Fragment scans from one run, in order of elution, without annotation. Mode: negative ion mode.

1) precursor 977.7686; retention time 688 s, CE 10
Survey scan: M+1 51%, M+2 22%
# m/z height
261.1848 0.518
282.2556 0.236
543.7413 0.698
734.7621 0.541
735.9808 0.518
755.3480 0.158
773.7155 0.236
777.1500 0.259
837.0496 0.541
975.7419 0.428
977.7624 1.000
977.7813 0.917

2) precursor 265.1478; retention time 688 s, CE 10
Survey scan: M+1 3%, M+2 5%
# m/z height
241.1208 0.404
265.1499 1.000

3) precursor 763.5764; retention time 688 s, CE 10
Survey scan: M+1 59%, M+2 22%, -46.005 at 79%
# m/z height
364.3736 0.330
388.7992 0.477
627.5276 0.440
628.5260 0.239
629.4032 0.229
685.5777 0.358
693.4943 0.229
717.5854 1.000
717.6200 0.780
718.5538 0.344
718.5772 0.541
718.5992 0.169
718.6147 0.235
719.5563 0.202
720.5568 0.183
720.5979 0.349
763.5694 0.914
763.5864 0.945

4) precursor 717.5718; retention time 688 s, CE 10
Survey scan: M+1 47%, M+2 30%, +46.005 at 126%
# m/z height
227.2030 0.656
265.1472 0.229
512.7125 0.385
515.7066 0.365
531.9441 0.229
627.5169 0.843
629.5567 1.000
673.5574 0.594
701.5309 0.198
702.4750 0.333
714.2859 0.219
717.5647 0.635

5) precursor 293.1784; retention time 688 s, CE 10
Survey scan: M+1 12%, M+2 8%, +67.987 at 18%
# m/z height
122.0314 0.260
127.0405 0.782
200.0924 0.328
228.0706 0.177
232.8291 0.134
293.1779 1.000

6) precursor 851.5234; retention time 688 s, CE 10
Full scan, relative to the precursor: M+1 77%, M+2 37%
# m/z height
413.9366 0.246
478.7110 0.154
714.5750 0.091
715.9551 0.103
717.4104 0.097
724.7648 0.137
826.1964 0.120
832.9906 0.206
833.4824 0.097
833.5083 0.482
833.5521 0.114
834.5070 0.469
835.5050 0.353
835.5222 0.150
836.5273 0.137
840.6044 0.137
848.5963 0.120
851.5257 1.000

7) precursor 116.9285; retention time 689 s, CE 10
# m/z height
99.9234 1.000

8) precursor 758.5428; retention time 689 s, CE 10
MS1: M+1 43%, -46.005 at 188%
# m/z height
356.8523 0.045
482.4486 0.050
515.4676 0.122
538.3232 0.041
614.6718 0.038
628.5070 0.036
628.5589 0.047
628.6356 0.063
633.0342 0.034
669.9725 0.124
712.5376 0.820
712.5505 0.507
712.5728 0.113
713.5407 1.000
714.2275 0.052
714.4493 0.047
714.5373 0.146
758.5448 0.203

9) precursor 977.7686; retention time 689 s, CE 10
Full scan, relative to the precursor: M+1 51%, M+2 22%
# m/z height
265.1471 0.141
469.2923 0.130
485.1080 0.136
759.6234 0.096
922.0151 0.130
977.7541 1.000
977.7742 0.751

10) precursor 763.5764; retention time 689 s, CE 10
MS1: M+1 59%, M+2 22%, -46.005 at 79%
# m/z height
279.2368 0.178
375.0196 0.227
399.9662 0.227
463.2880 0.246
527.8102 0.209
584.0168 0.135
627.5273 0.430
629.7440 0.141
717.5562 0.173
717.5724 0.749
717.6015 0.129
718.5742 0.784
718.5993 1.000
718.6276 0.221
719.5823 0.381
720.5692 0.178
721.5804 0.178
763.5770 0.817

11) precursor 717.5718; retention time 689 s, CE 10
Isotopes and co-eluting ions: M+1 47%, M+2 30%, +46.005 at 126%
# m/z height
253.2208 0.385
300.8141 0.156
473.1980 0.410
534.1005 0.303
540.4736 0.254
579.7061 0.156
610.0488 0.139
627.5159 0.459
627.5715 0.156
629.5348 0.295
645.5703 0.123
674.5586 0.492
675.7100 0.976
717.5680 1.000

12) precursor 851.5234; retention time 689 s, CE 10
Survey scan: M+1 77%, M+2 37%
# m/z height
436.3552 0.376
453.1755 0.257
620.3074 0.337
684.8563 0.198
833.5098 1.000
834.5367 0.228
835.5093 0.267
835.7816 0.218
836.5208 0.218
851.5215 0.471

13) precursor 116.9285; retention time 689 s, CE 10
# m/z height
54.9968 0.135
62.9512 0.171
62.9747 0.093
84.9884 0.114
93.0485 0.098
99.9254 0.285
106.1446 0.290
110.1492 0.228
116.9294 1.000

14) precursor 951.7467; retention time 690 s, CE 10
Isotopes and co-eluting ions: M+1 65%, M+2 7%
# m/z height
133.0208 0.103
235.2102 0.157
313.1776 0.099
357.2023 0.099
464.9159 0.069
537.8266 0.122
542.8323 0.057
673.2309 0.061
680.5222 0.115
815.1808 0.080
951.7448 1.000

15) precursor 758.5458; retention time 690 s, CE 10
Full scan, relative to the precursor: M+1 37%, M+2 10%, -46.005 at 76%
# m/z height
208.9009 0.110
208.9607 0.073
458.3090 0.104
465.2711 0.116
532.4761 0.079
533.5107 0.119
627.5127 0.097
629.5347 0.247
712.5392 1.000
712.5554 0.181
713.5481 0.434
713.5674 0.075
714.5547 0.070
732.1514 0.055
737.3929 0.073
742.6064 0.113
758.5429 0.177

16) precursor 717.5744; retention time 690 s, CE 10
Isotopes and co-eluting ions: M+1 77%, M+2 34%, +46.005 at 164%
# m/z height
208.8946 0.194
274.8843 0.090
354.9222 0.052
397.1409 0.145
398.9088 0.096
406.4098 0.087
446.1993 0.137
483.9127 0.087
542.9078 0.076
627.5135 0.139
627.5275 0.257
627.5380 0.272
628.4051 0.049
628.5166 0.085
632.8052 0.038
674.5611 0.046
682.8421 0.049
717.5699 1.000

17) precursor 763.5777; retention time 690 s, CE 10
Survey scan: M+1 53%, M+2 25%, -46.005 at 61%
# m/z height
281.2458 0.163
560.6592 0.158
575.9858 0.066
584.9884 0.075
587.4003 0.202
587.4536 0.150
619.4340 0.167
627.5214 1.000
628.5154 0.172
634.4983 0.084
717.5684 0.742
718.5775 0.408
720.7764 0.075
763.5812 0.233

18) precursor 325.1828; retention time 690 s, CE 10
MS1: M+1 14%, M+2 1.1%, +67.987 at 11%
# m/z height
116.9296 0.098
146.9583 0.069
183.0146 0.076
184.0137 0.058
257.0109 0.065
257.1772 0.102
325.1836 1.000

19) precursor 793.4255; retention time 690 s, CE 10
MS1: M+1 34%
# m/z height
192.9265 0.039
255.2425 0.100
529.4127 0.051
531.0496 0.053
554.5572 0.063
570.8568 0.033
589.4474 0.106
611.0217 0.033
621.3823 0.031
706.4059 0.037
774.1486 0.116
793.4268 1.000

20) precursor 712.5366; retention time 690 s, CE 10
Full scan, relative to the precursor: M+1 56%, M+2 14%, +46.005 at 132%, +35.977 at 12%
# m/z height
399.1903 0.314
541.7245 0.260
550.4803 0.431
620.7349 0.171
667.6526 0.126
712.5344 1.000

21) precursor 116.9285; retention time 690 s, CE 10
# m/z height
99.9256 1.000
100.9256 0.241
116.9307 0.965

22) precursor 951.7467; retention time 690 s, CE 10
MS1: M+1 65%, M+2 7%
# m/z height
232.8649 0.082
283.2483 0.092
444.7661 0.104
720.4407 0.046
884.4962 0.131
903.0612 0.058
951.7533 1.000

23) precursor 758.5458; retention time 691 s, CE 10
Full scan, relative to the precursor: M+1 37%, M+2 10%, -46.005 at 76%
# m/z height
206.9049 0.086
393.7097 0.121
514.8187 0.187
532.4773 0.167
550.4829 0.121
594.2686 0.151
627.5236 0.141
702.9631 0.081
712.5361 1.000
712.5634 0.136
713.5413 0.818
713.5778 0.389
746.6876 0.338
758.5375 0.258

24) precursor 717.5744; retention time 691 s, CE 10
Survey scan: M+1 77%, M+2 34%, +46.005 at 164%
# m/z height
279.2441 0.333
428.7723 0.167
445.0367 0.492
445.8765 0.462
521.3448 0.174
529.7454 0.273
575.8544 0.151
627.5234 0.740
627.5545 0.114
627.6004 0.227
628.5202 0.121
630.1877 0.227
630.5225 0.106
636.7455 0.197
673.2651 0.280
717.5704 1.000

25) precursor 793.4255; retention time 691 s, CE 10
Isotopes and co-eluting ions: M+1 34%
# m/z height
300.8182 1.000
354.8264 0.173
527.3932 0.189
556.4357 0.449
589.6205 0.252
664.3947 0.378
793.4152 0.111
793.4274 0.170

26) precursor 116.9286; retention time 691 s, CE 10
# m/z height
52.9462 0.134
52.9971 0.157
60.9666 0.314
69.9979 0.156
70.9191 0.087
85.0497 0.114
95.9790 0.103
97.0662 0.108
99.9232 0.108
99.9278 0.162
99.9768 0.341
106.0996 0.179
106.9853 0.076
116.9293 1.000

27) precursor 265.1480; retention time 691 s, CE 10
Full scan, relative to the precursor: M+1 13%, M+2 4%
# m/z height
96.9610 0.048
151.0777 0.210
263.0881 0.071
265.1489 1.000

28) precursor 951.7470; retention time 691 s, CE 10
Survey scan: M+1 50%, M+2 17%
# m/z height
195.1402 0.341
644.8418 0.202
664.8851 0.437
688.4919 0.320
771.8038 0.181
802.4880 0.480
891.2437 0.490
951.7429 1.000

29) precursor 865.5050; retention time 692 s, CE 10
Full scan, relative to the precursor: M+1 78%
# m/z height
327.2365 0.226
347.2161 0.142
371.9763 0.201
476.7998 0.123
527.1527 0.098
636.8530 0.093
642.7695 0.083
678.4722 0.123
696.4934 0.083
767.2654 0.157
784.7558 0.186
791.0764 0.167
819.5880 0.172
820.5688 0.535
865.4957 0.914
865.5105 1.000

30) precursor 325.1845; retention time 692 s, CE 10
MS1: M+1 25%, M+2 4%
# m/z height
183.0081 0.218
183.0141 0.316
213.2071 0.063
228.0606 0.295
257.0960 0.105
282.9011 0.057
325.1867 1.000

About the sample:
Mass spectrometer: Waters SYNAPT G2-S
